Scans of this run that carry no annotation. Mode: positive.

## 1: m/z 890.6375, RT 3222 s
mz,intensity
832.6351,100
759.7001,64
705.7469,64
758.7023,22
872.7473,22
808.6721,13
805.5522,13
831.0194,13
831.8682,12
707.5495,11
827.6135,9
606.3066,9
800.7462,8
548.8437,7
728.8083,7
755.7083,6
447.4388,6
705.0172,6
795.9253,6
739.1624,6
732.6986,5
605.5202,5
689.7120,4
566.5286,4
825.6453,4
286.2795,4
706.7151,4
770.7717,4
469.4395,4
414.3517,3
754.6008,3
421.2123,3
873.6967,3
342.0176,3
623.4692,3
865.4205,3

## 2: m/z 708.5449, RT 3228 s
mz,intensity
184.0733,100
185.0769,25
186.0775,10
125.0000,3

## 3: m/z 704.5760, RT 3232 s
mz,intensity
184.0253,100
184.9998,14
686.7120,12

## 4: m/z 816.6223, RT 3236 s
mz,intensity
631.6364,100
675.5862,35
183.9525,17
758.6284,8
630.6871,7
757.6664,6
718.6195,5
798.6949,4
629.6251,4

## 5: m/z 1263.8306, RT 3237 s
mz,intensity
972.8593,100
956.8913,75
971.9713,44
970.8870,26
973.5143,21
552.6784,20
1228.9332,20
625.7067,18
1234.3258,16
630.7454,14
955.8431,14
1187.1431,12
754.7636,11
548.8408,11
1060.8214,10
1200.0450,10
808.6884,9
855.7889,9
624.5967,8
1131.8650,8
1174.6885,7
575.7281,5
868.5995,5
631.8919,4
715.4423,4
1108.1969,4
788.7705,4
1245.9160,4
1080.4644,4
794.7130,4
1145.3884,4
1203.9243,3

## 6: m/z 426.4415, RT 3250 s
mz,intensity
409.4222,100
384.4232,31
314.2907,20
370.4485,19
324.3565,18
381.3426,16
351.3972,14
375.2545,12
368.2662,11
184.0816,10
395.4240,9
142.1456,9
363.3518,9
310.3186,9
131.0567,9
97.0528,9
268.2952,8
398.8009,8
139.1403,7
352.4065,7
154.8170,7
315.1550,7
223.2790,7
365.2437,6
396.9657,6
353.4339,6
243.2117,6
407.8375,6
337.2985,6
360.3686,5
366.3275,5
390.4222,5
95.0650,5
127.1023,4
259.0111,4
371.2472,4

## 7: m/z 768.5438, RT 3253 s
mz,intensity
627.5255,100
184.0734,34
340.2926,19
339.2893,13
626.5219,12
341.2956,11
625.5184,7
670.4746,6
185.0769,4
203.1796,3
204.1828,3
265.2539,2
266.2563,2
264.2689,2
95.0853,2

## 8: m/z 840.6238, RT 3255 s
mz,intensity
184.0733,100
655.5653,68
341.3048,11
657.3808,7
95.0852,5
203.1786,4
236.0291,4
109.1007,4
389.3054,4
119.0854,3
147.1164,3
402.2996,3
133.1010,3
121.1013,3
124.9999,3
105.0695,2
354.2972,2
97.1004,2

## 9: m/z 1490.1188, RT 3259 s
mz,intensity
759.7123,100
733.6902,92
732.7031,70
760.7142,62
758.6777,60
734.6875,49
773.6794,16
747.7178,14
1433.2913,12
774.6798,11
772.6910,10
746.7015,10
748.7504,9
942.7750,6
943.8735,4
916.7996,4
917.8040,3
941.8177,3
915.7761,2

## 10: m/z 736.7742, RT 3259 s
mz,intensity
184.0735,100
186.0777,32
185.0770,31
187.0812,8
124.9998,3

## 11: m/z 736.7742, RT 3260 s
mz,intensity
376.2602,100
368.4236,97
183.9944,95
369.4052,88
350.2154,41
185.9811,37
184.9803,35
718.6496,33
387.3146,26
361.2831,24
187.0453,10
551.6492,10
677.5748,8
719.6592,7
595.5693,5
678.6511,4
269.1227,3
639.5364,3
701.7278,2
378.2166,2
252.2719,2
188.0349,2

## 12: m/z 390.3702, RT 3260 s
mz,intensity
390.3707,100
292.3002,11
330.9611,1
238.9347,1
247.2507,1
212.2309,1
91.9611,1
179.1269,1
94.9212,1

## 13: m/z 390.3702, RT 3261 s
mz,intensity
292.2556,100
372.2202,56
382.4031,16
166.0586,15
373.2520,13
288.2238,12
374.1248,10
259.1030,8
168.1022,6
345.1920,6
346.1752,5
97.1116,5
167.2034,5
274.1844,4
341.3215,4
183.0511,4
272.2516,4
348.4288,4
295.1714,3
360.0542,3
171.0121,3
250.1705,3
335.3432,3
247.3012,3
278.0962,3
165.1312,2
344.2871,2

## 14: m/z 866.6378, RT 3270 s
mz,intensity
681.7126,100
808.7463,64
807.6705,16
683.6179,12
781.8163,8
184.0706,7
725.6502,6
735.8188,5
806.4813,5
848.7366,4
684.6235,4
849.7593,3
207.1823,2
653.7097,2

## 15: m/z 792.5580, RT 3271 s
mz,intensity
184.0734,100
651.5343,48
607.5574,25
95.0853,5
265.2524,5
606.5533,5
109.1012,4
605.5530,3
121.1012,3
135.1169,3
125.0000,3
97.1009,2
339.2886,2
131.0855,2
107.0854,2
91.0540,2
93.0696,2

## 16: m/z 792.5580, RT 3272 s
mz,intensity
651.6068,100
607.6261,71
606.6680,15
605.6332,10
183.9903,6
733.6707,2

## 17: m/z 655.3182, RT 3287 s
mz,intensity
638.2358,100
281.2376,62
339.9964,31
636.7809,12
263.2723,9
371.3779,6
369.3758,3
297.3433,3
153.1156,3
373.3861,3
341.3918,3
215.2631,3
599.7360,2
269.3181,2
635.3371,2

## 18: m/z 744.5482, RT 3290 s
mz,intensity
603.6049,100
183.9781,25
602.6329,11
601.6077,7

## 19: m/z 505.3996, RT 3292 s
mz,intensity
123.1167,100
446.2785,70
225.8439,51
259.2115,50
379.2256,49
106.0124,47
437.4365,46
416.6617,45
94.9984,45
149.0460,42
102.9439,41
384.4706,41
208.8647,38

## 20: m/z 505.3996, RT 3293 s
mz,intensity
488.5192,100
449.4565,32
497.1602,31
445.3961,25
446.3109,25
486.4510,23
379.2211,21
463.6603,20
439.5323,20
447.4970,17
193.1200,15
237.1704,12
318.2339,11
448.4263,11
247.1879,11
490.5497,10
267.1969,10
459.7285,10
496.2853,10
281.0323,10
265.2159,9
235.1401,9
325.3711,9
123.1117,8
431.4554,8
205.1224,7
357.4219,7
414.3579,7
147.9353,7
489.5686,7
309.1565,7
473.0557,7
337.4131,6
323.3587,6
266.1984,6
137.1460,6

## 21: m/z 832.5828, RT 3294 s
mz,intensity
773.6495,100
184.0322,65
772.6040,16
649.7192,16
647.6362,3
648.6583,3

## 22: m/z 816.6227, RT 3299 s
mz,intensity
631.6440,100
675.6842,14
184.0182,13
758.7327,8
798.7813,5
757.6436,5
718.6767,2

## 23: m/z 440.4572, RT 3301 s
mz,intensity
422.4323,100
384.1965,87
423.3473,70
385.0771,19
383.3467,18
405.2570,16
396.6962,11
380.2451,8
328.2852,7
314.3646,7
111.0204,7
207.1023,7
286.3457,6
394.7095,5
295.2129,5
398.1486,4
184.2240,4
123.0660,4
381.7814,4
175.1661,4
404.4534,4
336.2693,4
165.1293,3
231.1708,3
216.0733,3
359.2896,3
142.8877,3
303.3318,3
174.0015,3
309.3289,3
338.4082,3
346.8302,3
329.3363,3
124.1583,3
299.2818,3
356.4319,2

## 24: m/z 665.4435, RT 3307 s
mz,intensity
184.0733,100
553.3354,16
185.0775,13
648.5466,12
497.2731,11
665.4364,11
609.3997,10
396.2655,7
630.5351,7
230.9180,5
552.3209,5
351.6912,5
645.4348,5
134.0882,4
290.0279,4
319.3138,4
207.9651,4
163.1284,4
184.0483,4
453.3717,4

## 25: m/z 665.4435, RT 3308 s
mz,intensity
609.5310,100
647.6656,79
648.6547,68
184.1055,24
630.7378,22
608.4968,19
553.5483,18
646.7295,16
629.9288,15
656.9522,15
607.6470,10
185.0753,9
636.3617,6
602.8108,5
282.3268,4
541.6046,4
595.5822,4
578.6237,4
571.5034,4
618.7876,4
439.4989,3
610.6185,3
583.7101,3
155.1870,3
475.6596,3
561.5339,3
650.4713,3
589.5664,3
352.3558,3
605.8496,3
436.3502,3
481.3263,2
498.6628,2
632.5322,2
654.0750,2
227.2701,2

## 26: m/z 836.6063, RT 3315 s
mz,intensity
183.9758,100
184.9559,21
651.6518,14
754.6346,13
185.9782,8
261.9655,7
749.5858,5
713.6167,4
777.6959,4
776.6056,2
678.5610,2

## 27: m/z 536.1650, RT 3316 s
mz,intensity
281.0519,100
299.0626,84
149.0454,67
415.0381,43
344.9776,27
282.0522,25
300.0629,21
416.0384,18
221.0853,18
341.0190,15
359.0296,14
326.9669,13
223.0644,13
167.0560,13
147.0663,10
345.9777,8
225.0438,7
239.0958,6
150.0444,5
342.0193,5
360.0298,4
327.9670,4
355.0712,4
222.0857,3

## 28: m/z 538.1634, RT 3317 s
mz,intensity
417.0351,100
283.0486,95
301.0591,95
149.0449,90
299.0618,81
281.0513,80
282.0516,39
300.0623,38
346.9747,27
151.0417,24
361.0270,19
343.0156,19
416.0369,16
221.0843,16
147.0658,16
415.0361,15
167.0556,14
223.0658,14
328.9627,13
150.0438,12
344.9766,11
345.9774,9
225.0593,8
359.0293,8
341.0184,7
505.1057,7
239.0952,6
342.0180,6
222.0851,6
360.0295,5
326.9635,5
357.0678,4
327.9662,4
241.0923,4
224.0639,4
169.0523,4

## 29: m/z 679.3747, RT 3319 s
mz,intensity
323.3582,100
662.4710,66
322.0755,44
305.3352,18
661.8531,18
661.0683,6
184.0277,5
623.4429,3
371.1933,2

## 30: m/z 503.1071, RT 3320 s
mz,intensity
149.0450,100
281.0513,80
299.0620,71
415.0371,52
344.9767,44
221.0846,25
326.9661,22
341.0179,19
167.0555,18
359.0288,18
147.0658,16
239.0951,9
264.2687,8
399.0049,2
225.0432,2

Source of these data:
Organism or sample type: Homo sapiens
Instrument: LTQ Orbitrap Velos
Preparation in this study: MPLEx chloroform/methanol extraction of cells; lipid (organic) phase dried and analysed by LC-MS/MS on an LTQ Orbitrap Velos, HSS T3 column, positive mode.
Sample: time: 36 h; material: primary lung fibroblasts; treatment: icMERS-CoV infection; method: lipidomics LC-MS/MS, positive mode, HSS T3, LTQ Orbitrap Velos
Title: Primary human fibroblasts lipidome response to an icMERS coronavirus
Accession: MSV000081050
